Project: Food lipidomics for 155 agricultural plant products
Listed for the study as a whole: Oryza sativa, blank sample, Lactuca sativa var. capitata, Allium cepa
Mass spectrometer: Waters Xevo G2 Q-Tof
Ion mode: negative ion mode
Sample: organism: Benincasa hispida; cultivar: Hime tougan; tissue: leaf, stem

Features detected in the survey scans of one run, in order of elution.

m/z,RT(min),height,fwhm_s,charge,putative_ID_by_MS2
197.809,2.31,1.5e3,4,-,
197.807,2.38,1.1e3,7,-,
158.975,2.40,1.2e3,14,-,
180.842,2.40,7.7e2,5,-,
277.218,2.41,3.6e4,3,1,
377.144,2.41,2.3e3,3,-,
178.842,2.41,2.3e3,4,-,
438.062,2.41,2.3e3,3,1,
219.846,2.41,1.6e3,10,-,
176.844,2.41,1.3e3,9,-,
378.143,2.41,1.3e3,3,-,
221.842,2.41,1.2e3,6,-,
379.152,2.42,8.7e2,3,-,
378.150,2.43,1.1e3,4,-,
257.819,2.43,8.2e2,9,-,
255.824,2.43,9.0e2,7,-,
645.418,2.46,4.9e3,4,1,
100.933,2.47,1.7e3,21,-,
635.386,2.47,8.9e2,5,-,
195.812,2.51,1.2e3,25,-,
197.810,2.51,1.0e3,3,-,
109.041,2.53,8.1e2,9,-,
635.390,2.57,1.1e3,4,-,
637.394,2.58,8.0e2,3,1,
219.847,2.59,1.0e3,2,-,
221.842,2.60,8.0e2,1,-,
199.803,2.64,7.7e2,2,-,
916.564,2.65,8.8e2,4,1,
195.811,2.66,9.2e2,7,-,
180.840,2.69,8.3e2,10,-,
279.233,2.70,3.2e3,3,1,
997.571,2.71,1.1e3,2,-,
1013.574,2.71,1.6e3,4,-,
176.843,2.72,1.1e3,5,-,
967.572,2.73,2.1e3,4,1,
1003.548,2.73,1.1e3,3,1,
1030.562,2.73,8.1e2,4,1,
1014.572,2.74,1.5e3,4,-,
997.579,2.74,1.5e3,5,1,
219.845,2.75,9.9e2,20,-,
760.480,2.79,1.3e3,3,1,
197.808,2.80,1.2e3,19,-,
176.842,2.80,1.0e3,2,-,
918.575,2.83,1.5e3,5,1,
669.456,2.84,8.5e2,6,-,
109.041,2.86,7.9e2,5,-,
944.592,2.87,1.1e3,4,-,
176.846,2.89,1.1e3,2,-,
856.538,2.91,6.6e3,4,1,
255.235,2.91,1.8e3,3,-,
840.546,2.91,1.1e3,4,-,
806.515,2.96,1.8e3,3,-,
965.493,2.96,1.1e3,2,1,
851.518,2.96,4.9e3,3,1,
868.509,2.96,2.4e3,3,1,
787.495,2.97,1.1e3,4,-,
965.502,2.97,9.9e2,4,1,
903.483,2.97,9.3e2,3,-,
805.514,2.97,2.9e3,4,-,
841.490,2.97,2.7e3,3,1,
789.515,2.97,1.0e3,3,-,
825.492,2.98,1.5e3,3,-,
835.524,2.99,3.6e3,5,1,
617.409,3.00,1.5e3,4,-,
281.250,3.00,1.3e3,3,-,
158.976,3.01,1.4e3,25,1,
197.808,3.03,1.1e3,8,-,
176.845,3.03,1.1e3,5,-,
195.809,3.04,1.0e3,6,-,
870.552,3.06,1.3e3,3,-,
946.609,3.07,1.7e3,5,1,
176.843,3.07,8.0e2,11,-,
858.553,3.09,1.1e4,4,1,
842.557,3.09,1.5e3,8,1,
619.423,3.15,1.0e4,4,1,
609.393,3.15,2.2e3,3,1,
734.477,3.16,1.1e3,4,-,
822.534,3.19,1.0e3,3,1,
197.809,3.20,1.1e3,7,-,
837.485,3.21,9.7e4,4,1,
935.455,3.21,1.2e3,3,-,
922.612,3.21,1.1e3,5,1,
834.553,3.23,1.5e4,5,1,
787.469,3.23,3.7e3,4,1,
607.426,3.23,1.8e3,4,-,
853.493,3.24,8.0e3,5,1,
818.561,3.24,1.6e3,7,-,
872.568,3.24,1.2e3,4,-,
619.423,3.27,9.3e3,4,1,
953.552,3.27,2.5e3,3,1,
609.388,3.28,1.6e3,5,-,
610.402,3.28,8.1e2,3,-,
158.976,3.31,1.1e3,17,1,
813.484,3.31,3.1e3,4,1,
197.807,3.31,9.5e2,4,-,
176.845,3.32,1.4e3,9,-,
736.493,3.33,5.4e3,4,1,
759.483,3.33,2.4e3,3,1,
178.843,3.33,1.7e3,36,-,
765.476,3.33,6.4e3,3,1,PG 36:6; C42H71O10P [M-H]-
100.934,3.33,1.8e3,22,-,
633.440,3.33,1.3e3,3,-,
283.267,3.35,1.8e3,3,-,
638.434,3.35,1.0e3,3,1,
621.440,3.36,2.7e4,5,1,
611.410,3.36,4.7e3,4,1,
824.551,3.36,1.6e3,5,1,
1143.635,3.36,1.5e3,5,1,
848.567,3.37,3.5e3,4,-,
839.502,3.39,3.4e4,4,1,
967.564,3.39,5.1e3,4,1,
801.489,3.39,2.7e3,3,-,
849.582,3.39,1.0e3,4,-,
817.489,3.40,1.1e3,4,-,
855.505,3.42,1.6e4,4,1,PI 36:5; C45H77O13P [M-H]-
813.487,3.44,2.0e3,3,-,
197.809,3.46,8.7e2,3,-,
955.563,3.46,2.5e3,4,1,
176.842,3.46,9.6e2,4,-,
829.494,3.46,8.8e2,3,-,
865.517,3.47,2.2e3,4,1,
730.511,3.47,1.8e3,2,1,
720.485,3.47,1.0e3,2,-,
805.483,3.47,8.8e2,4,-,
738.511,3.48,7.2e3,3,1,C41H74NO8P [M-H]-
800.548,3.48,1.8e3,3,1,
705.456,3.49,4.0e3,8,1,
767.488,3.49,2.7e3,4,1,
761.502,3.49,1.1e3,3,-,
791.495,3.50,3.1e3,5,-,
981.581,3.53,3.8e5,7,1,
815.501,3.53,1.4e5,5,1,
831.506,3.53,3.0e4,6,1,PI 34:3; C43H77O13P [M-H]-
935.577,3.53,2.1e4,7,1,
998.573,3.53,6.6e3,7,1,
971.551,3.53,1.8e3,7,1,
741.475,3.57,7.0e4,8,1,
841.519,3.57,2.0e4,6,-,
1486.964,3.57,5.8e3,6,-,
857.520,3.60,6.9e3,11,-,PI 36:4; C45H79O13P [M-H]-
859.530,3.60,9.6e2,13,-,
743.489,3.63,8.7e4,8,1,C40H72O10P-
822.531,3.63,2.4e4,8,1,PC 36:6; C44H76NO8P [M+HCOO]-
1487.984,3.63,1.1e4,8,1,
735.485,3.63,7.5e3,6,-,
717.475,3.63,1.5e3,10,-,
1521.025,3.63,1.2e3,11,-,
707.468,3.66,1.1e4,7,-,C40H68O8P-
843.416,3.66,2.1e3,9,-,
693.471,3.66,1.7e3,15,-,
1451.964,3.66,1.2e3,6,-,
818.520,3.70,6.1e3,7,-,
793.513,3.70,2.8e3,5,-,
756.485,3.70,9.3e2,9,-,
770.503,3.70,7.9e2,13,-,
983.598,3.73,2.2e4,7,-,
835.527,3.73,6.5e3,11,-,
985.605,3.73,5.5e3,11,-,
938.594,3.73,1.2e3,18,-,
1581.032,3.73,8.6e2,17,-,
1457.024,3.75,2.4e3,15,-,
819.530,3.78,1.2e6,6,1,
758.545,3.78,7.5e4,7,1,C41H76NO11-
773.527,3.78,1.2e4,6,1,
836.522,3.78,9.5e3,11,1,
1599.075,3.78,4.7e3,6,1,
809.502,3.78,3.4e3,13,1,
158.976,3.78,8.0e2,7,-,
824.548,3.81,2.1e4,8,1,PC 36:5; C44H78NO8P [M+HCOO]-
843.533,3.81,1.2e4,8,1,
859.541,3.81,4.0e3,10,-,
794.518,3.81,3.2e3,11,-,
736.496,3.85,1.8e4,8,1,PE 36:5; C41H72NO8P [M-H]-
683.469,3.85,9.7e3,12,1,
719.489,3.88,9.2e4,8,1,C38H72O10P-
959.597,3.88,6.4e4,6,1,
795.529,3.88,2.1e4,6,-,
709.483,3.88,5.3e3,8,-,
1442.997,3.88,3.2e3,6,-,
745.505,3.92,4.2e4,6,1,PG 34:2; C40H75O10P [M-H]-
760.561,3.92,1.4e4,6,-,
985.612,3.92,9.0e3,6,-,
1466.001,3.92,5.4e3,8,-,
1493.012,3.92,3.5e3,10,-,
987.625,3.92,1.5e3,8,-,
750.531,3.92,9.3e2,16,-,
721.504,3.95,7.8e4,8,1,
800.548,3.95,5.6e4,8,1,PC 34:3; C42H78NO8P [M+HCOO]-
1477.056,3.95,1.9e3,6,-,
712.494,3.98,6.5e4,6,1,PE 34:3; C39H72NO8P [M-H]-
821.544,3.98,5.8e4,6,1,
1489.038,3.98,3.3e3,8,1,
1500.048,3.98,3.3e3,12,-,
383.353,3.98,1.9e3,6,-,
715.504,3.98,1.4e3,6,-,
826.562,4.02,3.5e4,9,1,
747.521,4.02,2.7e4,6,1,PG 34:1; C40H77O10P [M-H]-
685.483,4.02,1.4e4,9,1,
838.533,4.02,2.6e3,14,1,
1463.037,4.02,1.3e3,8,-,
